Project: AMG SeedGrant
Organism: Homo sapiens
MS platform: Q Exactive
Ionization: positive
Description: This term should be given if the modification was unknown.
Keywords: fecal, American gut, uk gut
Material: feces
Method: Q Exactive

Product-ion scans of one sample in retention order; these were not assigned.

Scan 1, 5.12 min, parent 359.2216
strong (>30%): 359.221 313.216
medium (5-30%): 295.205 341.211 97.065 109.065
weak (<5%): 267.174 285.186 109.101 135.117

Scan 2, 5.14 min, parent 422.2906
strong (>30%): 369.242 387.253
medium (5-30%): 351.231 422.293 245.154 125.096 405.263 147.117
weak (<5%): 333.224 171.138

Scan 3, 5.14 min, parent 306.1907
strong (>30%): 151.112 229.143 133.101 169.122
medium (5-30%): 109.102 107.086
weak (<5%): 123.117 91.055

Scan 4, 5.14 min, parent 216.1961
strong (>30%): 174.185 216.196
medium (5-30%): 198.185 156.174 87.045

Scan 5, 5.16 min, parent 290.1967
strong (>30%): 153.127 184.169 213.149 135.117
medium (5-30%): 95.086
weak (<5%): 123.117 107.086 203.059 154.802 139.046

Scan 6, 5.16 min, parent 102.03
strong (>30%): 79.018 88.024
weak (<5%): 97.029

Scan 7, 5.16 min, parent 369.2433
strong (>30%): 369.242 351.232
medium (5-30%): 333.221 309.165 217.159 227.143 243.138 323.236
weak (<5%): 125.096 157.123

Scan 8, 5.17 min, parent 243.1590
strong (>30%): 147.117 165.127 81.071 123.117
medium (5-30%): 231.115 95.086 107.086 121.102 225.185 105.070

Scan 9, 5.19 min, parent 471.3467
strong (>30%): 407.332 205.159 425.342 453.339 201.163 471.350
medium (5-30%): 189.164 95.086 177.164 203.179

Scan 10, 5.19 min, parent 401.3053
strong (>30%): 383.295 401.308 161.133 365.284
medium (5-30%): 89.060 133.086 119.086 221.154 107.086 133.101

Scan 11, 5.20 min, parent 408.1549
strong (>30%): 408.155 309.087
medium (5-30%): 281.092 263.081 362.150
weak (<5%): 390.146

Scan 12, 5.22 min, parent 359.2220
strong (>30%): 359.222 313.216 341.211 295.205
medium (5-30%): 267.174 271.205 109.064 255.174
weak (<5%): 97.064 253.195

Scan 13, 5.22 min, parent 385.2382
strong (>30%): 367.227 321.221 349.216
medium (5-30%): 331.205 135.080 173.096 121.065 147.080 385.235 339.232

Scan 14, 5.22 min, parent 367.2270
strong (>30%): 367.227 321.221 349.216
medium (5-30%): 173.096 121.065 135.080 147.081 331.205 187.148 171.080

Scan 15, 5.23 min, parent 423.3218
strong (>30%): 405.311 423.327
medium (5-30%): 257.190 387.302 131.118 157.097 114.092 89.060 388.256 115.087

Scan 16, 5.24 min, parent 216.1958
strong (>30%): 216.196 174.185 199.169
medium (5-30%): 198.185 155.143 95.086 81.070 85.102 156.174
weak (<5%): 96.089

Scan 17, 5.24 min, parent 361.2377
strong (>30%): 315.232 343.227 361.237 297.221
medium (5-30%): 269.190 119.086 133.101 325.215 279.210 187.148

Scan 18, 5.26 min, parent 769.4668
strong (>30%): 367.226
medium (5-30%): 385.237 349.216 321.221 331.205 173.096 135.080 147.080 339.232
weak (<5%): 121.065

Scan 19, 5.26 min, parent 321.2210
strong (>30%): 321.221 161.132
medium (5-30%): 187.148 213.164 171.080 147.080 173.096 131.086 121.065 145.101

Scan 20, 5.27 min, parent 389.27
strong (>30%): 389.268 371.258 353.247
medium (5-30%): 335.237 193.122 195.138 207.139 329.246 318.253 326.256

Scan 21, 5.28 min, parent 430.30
strong (>30%): 367.227 412.285 430.300
medium (5-30%): 385.237 349.216 337.252 321.221 331.205 158.082 355.262

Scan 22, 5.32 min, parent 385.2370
strong (>30%): 367.227 321.221 349.216
medium (5-30%): 331.205 135.080 121.065 147.080 173.096 187.148 339.232

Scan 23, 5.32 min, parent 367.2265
strong (>30%): 367.226 321.221 349.216
medium (5-30%): 121.065 173.096 135.080 147.080 331.205 187.148 171.080

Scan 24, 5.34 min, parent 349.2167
strong (>30%): 349.216 331.205
medium (5-30%): 135.081 147.080 223.148 121.065 321.222 209.133 241.159 173.096

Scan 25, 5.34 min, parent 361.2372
strong (>30%): 343.226 315.232 361.237 297.221
medium (5-30%): 325.216 269.190 279.210 255.210
weak (<5%): 173.132 241.196

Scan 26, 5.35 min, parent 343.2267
strong (>30%): 297.221 315.231
medium (5-30%): 343.227 279.210 325.216 269.190 240.232 255.210 227.179 173.132

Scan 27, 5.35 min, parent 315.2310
strong (>30%): 315.232 297.221
medium (5-30%): 279.210 255.211
weak (<5%): 173.132 227.179 119.085 195.137 95.086 135.117

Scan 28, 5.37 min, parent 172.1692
strong (>30%): 172.169 148.977
medium (5-30%): 130.967 125.961
weak (<5%): 107.951 89.940 89.071 84.089 144.875

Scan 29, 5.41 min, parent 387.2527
strong (>30%): 369.242 323.237
medium (5-30%): 351.231 387.252 97.065 333.221 109.065 305.226
weak (<5%): 145.101 199.148

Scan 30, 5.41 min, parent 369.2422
strong (>30%): 323.237 369.242 351.231
medium (5-30%): 333.221 145.101 147.080 199.148 305.226 97.065 209.132

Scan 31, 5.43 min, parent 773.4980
strong (>30%): 369.242 387.253 323.236
medium (5-30%): 351.231 333.220
weak (<5%): 97.065

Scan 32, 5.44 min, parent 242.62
strong (>30%): 231.114 240.119 222.109
medium (5-30%): 213.104
weak (<5%): 95.086 188.151 81.070 109.101 110.105

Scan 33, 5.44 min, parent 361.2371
strong (>30%): 343.226 297.221 315.231 361.237
medium (5-30%): 325.215 279.211 269.190
weak (<5%): 255.209 253.195

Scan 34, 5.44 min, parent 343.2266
strong (>30%): 297.221 315.232
medium (5-30%): 343.226 325.216 279.210 269.190 240.233 163.148 255.210 173.132

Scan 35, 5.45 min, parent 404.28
strong (>30%): 369.242 387.253 323.236
medium (5-30%): 351.231
weak (<5%): 333.221 97.065 109.065

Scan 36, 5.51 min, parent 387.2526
strong (>30%): 369.242 323.237
medium (5-30%): 351.232 387.253 97.065 333.221 109.065 305.225
weak (<5%): 199.148 227.142

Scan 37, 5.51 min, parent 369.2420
strong (>30%): 323.237 369.242 351.231
medium (5-30%): 145.101 333.221 305.225 97.065 199.148 209.133 109.065

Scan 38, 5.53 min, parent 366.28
strong (>30%): 172.141 171.138
medium (5-30%): 366.285 321.227

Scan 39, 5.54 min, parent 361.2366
strong (>30%): 361.237 343.226 297.221 315.231
medium (5-30%): 171.138 325.216 269.191 279.210 95.086 241.179

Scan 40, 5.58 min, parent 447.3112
strong (>30%): 429.300
medium (5-30%): 411.289 133.065
weak (<5%): 393.279 147.117

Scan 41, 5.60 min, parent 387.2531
strong (>30%): 369.242 323.237
medium (5-30%): 351.232 147.117 97.065 109.065 333.221 105.070 119.086 305.225

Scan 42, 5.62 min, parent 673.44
strong (>30%): 171.138
medium (5-30%): 89.060 133.086
weak (<5%): 177.112 215.164

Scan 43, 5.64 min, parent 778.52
strong (>30%): 171.138
medium (5-30%): 778.515 89.060 133.086 761.488 177.112
weak (<5%): 215.164 303.216

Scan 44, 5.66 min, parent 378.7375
strong (>30%): 171.138
medium (5-30%): 127.112
weak (<5%): 89.060

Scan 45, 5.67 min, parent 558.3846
strong (>30%): 171.138
medium (5-30%): 541.358 558.385 133.086 89.060
weak (<5%): 177.112

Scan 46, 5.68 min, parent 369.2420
strong (>30%): 323.237 369.242 351.231
medium (5-30%): 145.101 305.226 333.221 199.148 197.132 209.132
weak (<5%): 243.137

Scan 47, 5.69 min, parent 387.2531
strong (>30%): 369.242 323.237 351.231
medium (5-30%): 333.221 145.101 305.226 147.117 97.065
weak (<5%): 199.148 109.065

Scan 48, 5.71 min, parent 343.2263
strong (>30%): 121.065 269.190 135.117 325.216 343.223
medium (5-30%): 297.221 163.148 307.205 147.080 267.174

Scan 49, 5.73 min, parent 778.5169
strong (>30%): 171.138
medium (5-30%): 778.515 89.060 133.086 761.488 177.112
weak (<5%): 215.164 87.045

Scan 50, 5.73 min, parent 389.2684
strong (>30%): 325.252 371.258 353.247
medium (5-30%): 215.179 335.237 389.269
weak (<5%): 231.174 229.159

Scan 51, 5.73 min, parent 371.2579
strong (>30%): 325.252 371.258 353.247
medium (5-30%): 215.179 335.236 231.174 261.185
weak (<5%): 243.174 213.163 307.242

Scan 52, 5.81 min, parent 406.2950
strong (>30%): 371.258 389.268 325.252
medium (5-30%): 353.247
weak (<5%): 147.117 335.236 406.294

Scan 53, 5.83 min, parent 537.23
strong (>30%): 439.266 357.261 537.233
medium (5-30%): 457.276

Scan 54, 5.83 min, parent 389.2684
strong (>30%): 371.258 325.252
medium (5-30%): 353.247 147.117 335.236 307.242 389.268
weak (<5%): 145.101 165.127

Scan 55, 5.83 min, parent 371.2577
strong (>30%): 325.252 371.258
medium (5-30%): 147.117 353.247 335.236 145.101 307.242 165.127 161.132
weak (<5%): 211.148

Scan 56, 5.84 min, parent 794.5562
strong (>30%): 389.268 371.258 406.295
medium (5-30%): 325.252 353.247

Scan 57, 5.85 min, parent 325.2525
strong (>30%): 325.252
medium (5-30%): 147.117 307.242 145.101
weak (<5%): 215.179 165.127 213.164 255.210 161.132 199.148

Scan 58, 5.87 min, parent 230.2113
strong (>30%): 230.211 202.216 212.201
weak (<5%): 184.206

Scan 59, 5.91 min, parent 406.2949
strong (>30%): 371.258 389.268 325.252
medium (5-30%): 353.247
weak (<5%): 147.116 335.237 406.296 149.132

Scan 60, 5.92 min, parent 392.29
strong (>30%): 149.023 150.027 374.270
medium (5-30%): 167.034 356.265 310.261 328.263 168.037 326.256 338.255
